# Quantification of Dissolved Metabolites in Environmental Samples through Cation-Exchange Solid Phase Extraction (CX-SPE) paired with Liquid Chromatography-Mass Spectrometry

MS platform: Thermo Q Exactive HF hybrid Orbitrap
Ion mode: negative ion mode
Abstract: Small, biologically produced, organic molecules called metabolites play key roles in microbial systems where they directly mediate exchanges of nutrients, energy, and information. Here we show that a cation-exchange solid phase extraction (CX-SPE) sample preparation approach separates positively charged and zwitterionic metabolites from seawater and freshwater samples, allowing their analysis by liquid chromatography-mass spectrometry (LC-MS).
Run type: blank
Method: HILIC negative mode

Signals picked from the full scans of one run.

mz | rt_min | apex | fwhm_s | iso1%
131.043 | 5.08 | 3.7e4 | 11 | -
124.051 | 5.10 | 2.7e5 | 32 | -
123.067 | 5.10 | 1.4e5 | 11 | -
269.103 | 5.11 | 4.6e4 | 22 | -
170.101 | 5.11 | 4.3e4 | 8 | -
96.969 | 5.11 | 4.0e4 | 12 | -
61.115 | 5.13 | 1.4e5 | 7 | -
144.975 | 5.13 | 4.7e4 | 25 | -
250.145 | 5.13 | 3.6e4 | 13 | -
146.046 | 5.14 | 5.4e4 | 7 | -
94.040 | 5.14 | 4.9e4 | 13 | -
155.035 | 5.14 | 4.4e4 | 5 | -
134.046 | 5.14 | 4.3e4 | 31 | -
211.074 | 5.14 | 3.9e4 | 5 | -
151.051 | 5.14 | 3.6e4 | 11 | -
95.032 | 5.18 | 5.7e4 | 15 | -
187.073 | 5.18 | 4.8e4 | 8 | -
139.050 | 5.19 | 3.6e4 | 8 | -
207.050 | 5.21 | 3.7e4 | 8 | -
61.115 | 5.22 | 1.3e5 | 4 | -
187.007 | 5.25 | 1.1e5 | 12 | -
225.077 | 5.25 | 4.9e4 | 15 | -
212.134 | 5.27 | 5.8e4 | 10 | -
161.035 | 5.29 | 9.4e4 | 28 | -
112.039 | 5.29 | 4.5e4 | 36 | -
168.030 | 5.29 | 3.8e4 | 15 | -
227.151 | 5.30 | 6.2e4 | 21 | -
312.172 | 5.30 | 5.4e4 | 64 | -
61.010 | 5.30 | 4.3e4 | 13 | -
241.218 | 5.30 | 4.3e4 | 24 | -
94.004 | 5.30 | 4.3e4 | 7 | -
91.039 | 5.32 | 3.9e4 | 14 | -
167.053 | 5.33 | 1.2e5 | 6 | -
166.014 | 5.33 | 3.9e4 | 30 | -
172.051 | 5.33 | 3.8e4 | 13 | -
205.050 | 5.33 | 3.6e4 | 29 | -
108.044 | 5.33 | 3.6e4 | 12 | -
61.027 | 5.35 | 8.0e4 | 17 | -
154.025 | 5.35 | 4.6e4 | 18 | -
146.054 | 5.36 | 5.0e4 | 23 | -
123.067 | 5.38 | 1.8e5 | 8 | -
225.089 | 5.38 | 1.4e5 | 7 | -
121.040 | 5.38 | 1.4e5 | 8 | -
89.013 | 5.38 | 1.4e5 | 9 | -
185.082 | 5.38 | 1.4e5 | 26 | -
200.094 | 5.38 | 1.3e5 | 7 | -
119.024 | 5.38 | 1.0e5 | 7 | -
174.078 | 5.38 | 1.0e5 | 8 | -
158.046 | 5.38 | 9.8e4 | 11 | -
201.078 | 5.38 | 9.7e4 | 8 | -
107.037 | 5.38 | 8.0e4 | 10 | -
237.089 | 5.38 | 6.8e4 | 9 | -
146.046 | 5.38 | 5.7e4 | 12 | -
199.062 | 5.38 | 5.7e4 | 9 | -
122.054 | 5.38 | 5.1e4 | 6 | -
178.062 | 5.38 | 5.0e4 | 29 | -
193.073 | 5.38 | 4.9e4 | 8 | -
121.059 | 5.38 | 4.7e4 | 8 | -
126.904 | 5.38 | 4.4e4 | 86 | -
215.105 | 5.38 | 4.4e4 | 5 | -
189.089 | 5.38 | 4.1e4 | 11 | -
122.035 | 5.40 | 3.1e5 | 7 | -
172.062 | 5.40 | 2.4e5 | 7 | -
162.078 | 5.40 | 2.1e5 | 8 | -
146.071 | 5.40 | 2.1e5 | 7 | -
144.056 | 5.40 | 2.1e5 | 7 | -
187.062 | 5.40 | 1.6e5 | 8 | -
133.040 | 5.40 | 1.3e5 | 9 | -
216.089 | 5.40 | 1.2e5 | 18 | -
204.089 | 5.40 | 1.1e5 | 7 | -
174.067 | 5.40 | 9.6e4 | 9 | -
164.046 | 5.40 | 9.4e4 | 11 | -
230.105 | 5.40 | 9.2e4 | 8 | -
158.072 | 5.40 | 7.8e4 | 15 | -
131.043 | 5.40 | 7.3e4 | 4 | -
94.040 | 5.40 | 7.0e4 | 6 | -
191.057 | 5.40 | 6.1e4 | 12 | -
164.065 | 5.40 | 5.9e4 | 10 | -
95.060 | 5.40 | 5.7e4 | 34 | -
255.100 | 5.40 | 5.5e4 | 27 | -
242.105 | 5.40 | 5.4e4 | 32 | -
176.094 | 5.40 | 4.9e4 | 17 | -
134.054 | 5.40 | 4.9e4 | 5 | -
257.116 | 5.40 | 4.3e4 | 11 | -
122.024 | 5.40 | 4.0e4 | 13 | -
165.040 | 5.40 | 3.9e4 | 15 | -
131.061 | 5.40 | 3.8e4 | 7 | -
183.067 | 5.41 | 1.1e5 | 8 | -
156.056 | 5.41 | 9.6e4 | 9 | -
211.073 | 5.41 | 6.8e4 | 11 | -
93.045 | 5.43 | 5.4e4 | 12 | -
215.093 | 5.43 | 3.9e4 | 17 | -
101.035 | 5.43 | 3.8e4 | 30 | -
170.046 | 5.43 | 3.7e4 | 22 | -
206.163 | 5.44 | 9.3e4 | 78 | -
228.070 | 5.44 | 4.9e4 | 49 | -
379.138 | 5.44 | 4.7e4 | 65 | -
185.154 | 5.44 | 4.6e4 | 56 | -
382.207 | 5.44 | 3.9e4 | 7 | -
141.000 | 5.46 | 1.4e5 | 20 | -
167.836 | 5.46 | 6.7e4 | 25 | -
198.954 | 5.46 | 5.2e4 | 23 | -
209.934 | 5.46 | 4.6e4 | 7 | -
134.864 | 5.47 | 8.8e4 | 24 | -
125.899 | 5.47 | 4.0e4 | 40 | -
171.831 | 5.49 | 4.7e4 | 37 | -
164.035 | 5.50 | 7.5e4 | 27 | -
421.170 | 5.50 | 5.9e4 | 48 | -
61.010 | 5.50 | 3.6e4 | 13 | -
61.115 | 5.52 | 1.5e5 | 27 | -
101.023 | 5.52 | 1.2e5 | 61 | -
90.027 | 5.52 | 6.8e4 | 26 | -
212.876 | 5.52 | 6.1e4 | 44 | -
95.984 | 5.52 | 4.3e4 | 16 | -
277.145 | 5.52 | 4.1e4 | 8 | -
111.008 | 5.52 | 3.8e4 | 12 | -
257.939 | 5.52 | 3.8e4 | 10 | -
200.057 | 5.55 | 7.1e4 | 40 | -
227.146 | 5.55 | 6.8e4 | 14 | -
230.105 | 5.55 | 6.2e4 | 12 | -
173.083 | 5.57 | 2.2e5 | 11 | -
198.078 | 5.57 | 2.0e5 | 11 | -
119.060 | 5.57 | 1.4e5 | 10 | -
210.078 | 5.57 | 1.2e5 | 12 | -
133.059 | 5.57 | 9.3e4 | 10 | -
228.089 | 5.57 | 9.2e4 | 23 | -
142.040 | 5.57 | 8.6e4 | 7 | -
134.059 | 5.57 | 8.4e4 | 11 | -
212.017 | 5.57 | 8.1e4 | 36 | -
188.057 | 5.57 | 7.8e4 | 27 | -
218.105 | 5.57 | 7.6e4 | 12 | -
187.073 | 5.57 | 6.6e4 | 24 | -
117.045 | 5.57 | 6.3e4 | 13 | -
191.009 | 5.57 | 5.0e4 | 15 | -
180.077 | 5.57 | 5.0e4 | 13 | -
215.128 | 5.57 | 4.7e4 | 27 | -
129.045 | 5.57 | 4.6e4 | 20 | -
254.104 | 5.57 | 4.4e4 | 60 | -
251.105 | 5.57 | 4.0e4 | 19 | -
222.970 | 5.57 | 3.6e4 | 9 | -
167.053 | 5.58 | 1.2e5 | 13 | -
188.093 | 5.58 | 1.0e5 | 12 | -
155.035 | 5.58 | 6.8e4 | 9 | -
223.074 | 5.58 | 5.2e4 | 13 | -
182.047 | 5.58 | 5.2e4 | 9 | -
252.101 | 5.58 | 5.0e4 | 29 | -
328.156 | 5.58 | 4.8e4 | 41 | -
197.083 | 5.58 | 4.8e4 | 21 | -
131.043 | 5.58 | 4.3e4 | 16 | -
393.009 | 5.58 | 3.8e4 | 38 | -
94.962 | 5.60 | 4.3e4 | 56 | -
65.997 | 5.62 | 3.2e5 | 12 | -
161.083 | 5.62 | 1.9e5 | 11 | -
184.062 | 5.62 | 1.7e5 | 10 | -
160.062 | 5.62 | 1.5e5 | 13 | -
174.067 | 5.62 | 1.0e5 | 9 | -
203.093 | 5.62 | 9.4e4 | 12 | -
146.046 | 5.62 | 8.6e4 | 8 | -
138.030 | 5.62 | 8.1e4 | 13 | -
121.059 | 5.62 | 7.7e4 | 7 | -
243.100 | 5.62 | 7.3e4 | 27 | -
179.057 | 5.62 | 7.1e4 | 27 | -
189.089 | 5.62 | 6.9e4 | 8 | -
172.070 | 5.62 | 6.1e4 | 11 | -
94.004 | 5.62 | 6.0e4 | 18 | -
260.130 | 5.62 | 5.9e4 | 47 | -
137.071 | 5.62 | 4.8e4 | 22 | -
152.082 | 5.62 | 4.4e4 | 8 | -
240.089 | 5.62 | 4.3e4 | 6 | -
151.051 | 5.62 | 4.2e4 | 22 | -
115.050 | 5.62 | 4.1e4 | 16 | -
112.051 | 5.62 | 4.0e4 | 13 | -
232.084 | 5.62 | 3.9e4 | 8 | -
122.035 | 5.63 | 3.2e5 | 10 | -
95.024 | 5.63 | 3.1e5 | 11 | -
108.056 | 5.63 | 3.0e5 | 10 | -
96.056 | 5.63 | 3.0e5 | 11 | -
177.078 | 5.63 | 2.7e5 | 11 | -
107.024 | 5.63 | 2.7e5 | 10 | -
135.067 | 5.63 | 2.6e5 | 11 | -
175.062 | 5.63 | 2.6e5 | 11 | -
162.067 | 5.63 | 2.3e5 | 11 | -
90.009 | 5.63 | 2.3e5 | 9 | -
134.071 | 5.63 | 2.3e5 | 10 | -
149.046 | 5.63 | 2.2e5 | 10 | -
108.019 | 5.63 | 2.1e5 | 7 | -
116.024 | 5.63 | 2.1e5 | 10 | -
189.078 | 5.63 | 2.0e5 | 10 | -
121.040 | 5.63 | 2.0e5 | 10 | -
93.008 | 5.63 | 2.0e5 | 9 | -
190.073 | 5.63 | 1.5e5 | 10 | -
174.078 | 5.63 | 1.5e5 | 10 | -
104.024 | 5.63 | 1.3e5 | 7 | -
183.004 | 5.63 | 1.3e5 | 15 | -
161.046 | 5.63 | 1.2e5 | 11 | -
135.055 | 5.63 | 1.2e5 | 11 | -
225.089 | 5.63 | 1.2e5 | 12 | -
148.062 | 5.63 | 1.2e5 | 11 | -
164.082 | 5.63 | 1.2e5 | 18 | -
165.077 | 5.63 | 1.1e5 | 10 | -
146.035 | 5.63 | 1.0e5 | 10 | -
94.040 | 5.63 | 9.6e4 | 9 | -
191.093 | 5.63 | 9.2e4 | 27 | -
84.019 | 5.63 | 8.3e4 | 16 | -
115.029 | 5.63 | 7.5e4 | 22 | -
151.062 | 5.63 | 7.4e4 | 10 | -
212.134 | 5.63 | 7.3e4 | 8 | -
176.082 | 5.63 | 7.3e4 | 14 | -
164.046 | 5.63 | 7.0e4 | 9 | -
149.083 | 5.63 | 6.9e4 | 24 | -
139.050 | 5.63 | 6.8e4 | 12 | -
165.041 | 5.63 | 5.1e4 | 8 | -
199.062 | 5.63 | 3.7e4 | 11 | -
99.019 | 5.65 | 2.3e5 | 13 | -
67.029 | 5.65 | 2.2e5 | 11 | -
97.040 | 5.65 | 2.1e5 | 11 | -
69.008 | 5.65 | 2.0e5 | 10 | -
202.073 | 5.65 | 1.4e5 | 11 | -
113.035 | 5.65 | 1.2e5 | 10 | -
76.987 | 5.65 | 1.2e5 | 11 | -
79.029 | 5.65 | 1.1e5 | 8 | -
135.030 | 5.65 | 1.1e5 | 12 | -
98.035 | 5.65 | 9.9e4 | 14 | -
76.003 | 5.65 | 8.6e4 | 7 | -
137.046 | 5.65 | 8.1e4 | 7 | -
140.046 | 5.65 | 6.0e4 | 13 | -
193.073 | 5.65 | 6.0e4 | 19 | -
97.003 | 5.65 | 4.9e4 | 9 | -
178.073 | 5.65 | 4.5e4 | 28 | -
96.044 | 5.65 | 4.2e4 | 15 | -
205.073 | 5.65 | 3.9e4 | 9 | -
141.066 | 5.65 | 3.7e4 | 10 | -
258.921 | 5.66 | 6.2e4 | 71 | -
207.050 | 5.66 | 3.9e4 | 44 | -
138.066 | 5.68 | 2.9e5 | 11 | -
123.067 | 5.68 | 2.1e5 | 8 | -
110.043 | 5.68 | 8.4e4 | 12 | -
227.143 | 5.68 | 7.0e4 | 15 | -
107.060 | 5.68 | 5.4e4 | 25 | -
154.061 | 5.68 | 4.0e4 | 10 | -
61.010 | 5.73 | 3.7e4 | 16 | -
172.142 | 5.74 | 3.8e4 | 8 | -
386.182 | 5.76 | 5.4e4 | 6 | -
167.053 | 5.77 | 1.5e5 | 22 | -
89.013 | 5.77 | 1.4e5 | 6 | -
94.997 | 5.82 | 5.2e4 | 59 | -
237.089 | 5.82 | 4.6e4 | 21 | -
136.862 | 5.83 | 4.6e4 | 21 | -
100.960 | 5.85 | 5.6e4 | 18 | -
269.249 | 5.85 | 4.0e4 | 13 | -
66.009 | 5.87 | 2.9e5 | 5 | -
123.067 | 5.87 | 2.7e5 | 6 | -
108.056 | 5.87 | 2.4e5 | 4 | -
134.071 | 5.87 | 2.0e5 | 4 | -
149.046 | 5.87 | 1.8e5 | 6 | -
108.019 | 5.87 | 1.7e5 | 4 | -
104.024 | 5.87 | 1.4e5 | 5 | -
161.046 | 5.87 | 1.3e5 | 4 | -
94.040 | 5.87 | 1.1e5 | 7 | -
132.867 | 5.87 | 1.0e5 | 119 | -
158.046 | 5.87 | 9.3e4 | 5 | -
164.046 | 5.87 | 7.3e4 | 21 | -
227.105 | 5.87 | 7.2e4 | 7 | -
187.098 | 5.87 | 6.2e4 | 22 | -
147.030 | 5.87 | 6.1e4 | 8 | -
241.218 | 5.87 | 5.6e4 | 48 | -
211.074 | 5.87 | 5.5e4 | 7 | -
188.057 | 5.87 | 5.4e4 | 7 | -
215.093 | 5.87 | 4.6e4 | 32 | -
125.071 | 5.87 | 4.3e4 | 18 | -
328.156 | 5.88 | 5.4e4 | 12 | -
169.833 | 5.90 | 8.4e4 | 50 | -
471.943 | 5.91 | 4.1e4 | 9 | -
127.075 | 5.91 | 4.1e4 | 7 | -
226.181 | 5.91 | 3.7e4 | 9 | -
277.145 | 5.91 | 3.6e4 | 8 | -
238.128 | 5.96 | 7.7e4 | 77 | -
230.105 | 5.96 | 4.9e4 | 22 | -
109.941 | 5.96 | 4.1e4 | 30 | -
187.073 | 5.96 | 3.7e4 | 10 | -
122.035 | 5.98 | 2.7e5 | 14 | -
177.078 | 5.98 | 2.0e5 | 7 | -
90.009 | 5.98 | 1.9e5 | 7 | -
162.078 | 5.98 | 1.5e5 | 6 | -
189.078 | 5.98 | 1.4e5 | 12 | -
91.039 | 5.98 | 1.2e5 | 19 | -
161.083 | 5.98 | 1.2e5 | 12 | -
160.051 | 5.98 | 1.1e5 | 6 | -
204.089 | 5.98 | 7.4e4 | 8 | -
205.073 | 5.98 | 4.1e4 | 11 | -
176.094 | 5.98 | 4.0e4 | 9 | -
179.057 | 5.98 | 3.7e4 | 6 | -
116.024 | 5.99 | 1.6e5 | 24 | -
202.073 | 5.99 | 1.2e5 | 7 | -
119.024 | 5.99 | 9.5e4 | 6 | -
212.132 | 5.99 | 9.0e4 | 23 | -
210.078 | 5.99 | 8.2e4 | 11 | -
117.045 | 5.99 | 6.2e4 | 7 | -
142.040 | 5.99 | 5.9e4 | 33 | -
155.035 | 5.99 | 5.8e4 | 12 | -
93.019 | 5.99 | 5.8e4 | 5 | -
201.089 | 5.99 | 5.7e4 | 17 | -
255.100 | 5.99 | 4.3e4 | 6 | -
172.070 | 5.99 | 3.7e4 | 9 | -
214.080 | 6.01 | 2.9e5 | 220 | -
100.003 | 6.01 | 5.1e4 | 19 | -
61.996 | 6.02 | 3.2e5 | 15 | -
143.107 | 6.02 | 2.1e5 | 297 | -
172.991 | 6.02 | 9.7e4 | 13 | -
212.018 | 6.02 | 8.6e4 | 52 | -
61.027 | 6.02 | 8.3e4 | 47 | -
239.113 | 6.02 | 6.9e4 | 151 | -
157.011 | 6.02 | 5.0e4 | 33 | -
211.074 | 6.02 | 5.0e4 | 22 | -
326.188 | 6.02 | 4.9e4 | 9 | -
94.963 | 6.02 | 4.6e4 | 8 | -
147.030 | 6.02 | 4.6e4 | 23 | -
146.046 | 6.02 | 4.6e4 | 9 | -
68.024 | 6.02 | 4.3e4 | 22 | -
165.040 | 6.02 | 4.2e4 | 21 | -
210.059 | 6.04 | 2.4e5 | 29 | 11
227.202 | 6.04 | 2.3e5 | 293 | -
141.000 | 6.04 | 1.7e5 | 84 | -
92.049 | 6.04 | 1.4e5 | 355 | -
167.053 | 6.04 | 1.2e5 | 7 | -
71.013 | 6.04 | 6.2e4 | 80 | -
170.082 | 6.04 | 4.7e4 | 153 | -
171.831 | 6.04 | 4.3e4 | 53 | -
82.960 | 6.04 | 4.3e4 | 39 | -
172.142 | 6.04 | 4.1e4 | 10 | -
205.050 | 6.04 | 3.8e4 | 29 | -
250.145 | 6.04 | 3.8e4 | 14 | -
183.983 | 6.04 | 3.6e4 | 11 | -
61.115 | 6.06 | 1.6e5 | 10 | -
61.017 | 6.06 | 1.4e5 | 15 | -
198.954 | 6.06 | 4.4e4 | 23 | -
228.070 | 6.09 | 4.6e4 | 34 | -
382.207 | 6.10 | 4.9e4 | 10 | -
199.007 | 6.10 | 4.8e4 | 29 | -
226.010 | 6.10 | 4.7e4 | 53 | -
134.894 | 6.10 | 3.9e4 | 26 | -
76.987 | 6.12 | 1.1e5 | 14 | -
227.135 | 6.12 | 6.3e4 | 22 | -
112.051 | 6.12 | 3.9e4 | 15 | -
132.019 | 6.12 | 3.7e4 | 7 | -
103.039 | 6.13 | 4.2e4 | 8 | -
63.961 | 6.13 | 3.9e4 | 25 | -
61.003 | 6.15 | 9.2e4 | 16 | -
129.030 | 6.15 | 5.1e4 | 5 | -
269.103 | 6.15 | 4.7e4 | 31 | -
135.035 | 6.15 | 4.1e4 | 14 | -
114.935 | 6.18 | 3.2e5 | 20 | -
90.009 | 6.18 | 1.9e5 | 10 | -
190.073 | 6.18 | 1.5e5 | 5 | -
161.046 | 6.18 | 1.1e5 | 16 | -
191.093 | 6.18 | 9.4e4 | 23 | -
176.082 | 6.18 | 4.2e4 | 11 | -
140.985 | 6.20 | 1.3e5 | 20 | -
115.029 | 6.20 | 5.4e4 | 20 | -
240.089 | 6.20 | 4.3e4 | 9 | -
386.183 | 6.20 | 4.1e4 | 22 | -
254.013 | 6.21 | 5.4e4 | 25 | -
243.100 | 6.23 | 6.0e4 | 12 | -
187.073 | 6.23 | 4.8e4 | 8 | -
115.050 | 6.23 | 4.1e4 | 20 | -
200.057 | 6.23 | 4.1e4 | 24 | -
134.046 | 6.23 | 3.7e4 | 10 | -
189.089 | 6.24 | 4.6e4 | 15 | -
212.876 | 6.26 | 5.3e4 | 59 | -
215.082 | 6.26 | 3.7e4 | 17 | -
134.894 | 6.26 | 3.6e4 | 23 | -
123.067 | 6.27 | 1.6e5 | 4 | -
108.019 | 6.27 | 1.3e5 | 5 | -
137.046 | 6.27 | 5.8e4 | 23 | -
176.057 | 6.27 | 5.1e4 | 6 | -
135.055 | 6.29 | 1.0e5 | 8 | -
61.027 | 6.29 | 7.6e4 | 14 | -
61.036 | 6.29 | 5.8e4 | 17 | -
112.039 | 6.29 | 4.6e4 | 27 | -
168.030 | 6.31 | 3.9e4 | 21 | -
181.062 | 6.32 | 3.6e4 | 16 | -
61.004 | 6.34 | 8.0e4 | 18 | -
113.060 | 6.34 | 4.4e4 | 93 | -
61.115 | 6.35 | 1.5e5 | 15 | -
229.063 | 6.35 | 6.5e4 | 70 | -
94.962 | 6.35 | 4.9e4 | 42 | -
188.993 | 6.35 | 4.4e4 | 18 | -
165.040 | 6.35 | 3.9e4 | 15 | -
207.050 | 6.35 | 3.5e4 | 6 | -
133.065 | 6.37 | 6.5e4 | 47 | -
157.086 | 6.37 | 5.1e4 | 20 | -
139.998 | 6.38 | 4.7e4 | 11 | -
108.995 | 6.38 | 4.6e4 | 24 | -
114.935 | 6.40 | 2.7e5 | 7 | -
212.133 | 6.40 | 8.7e4 | 15 | -
227.130 | 6.40 | 7.5e4 | 16 | -
366.035 | 6.40 | 4.8e4 | 25 | -
193.050 | 6.40 | 3.8e4 | 19 | -
65.997 | 6.42 | 2.5e5 | 5 | -
230.105 | 6.42 | 4.4e4 | 10 | -
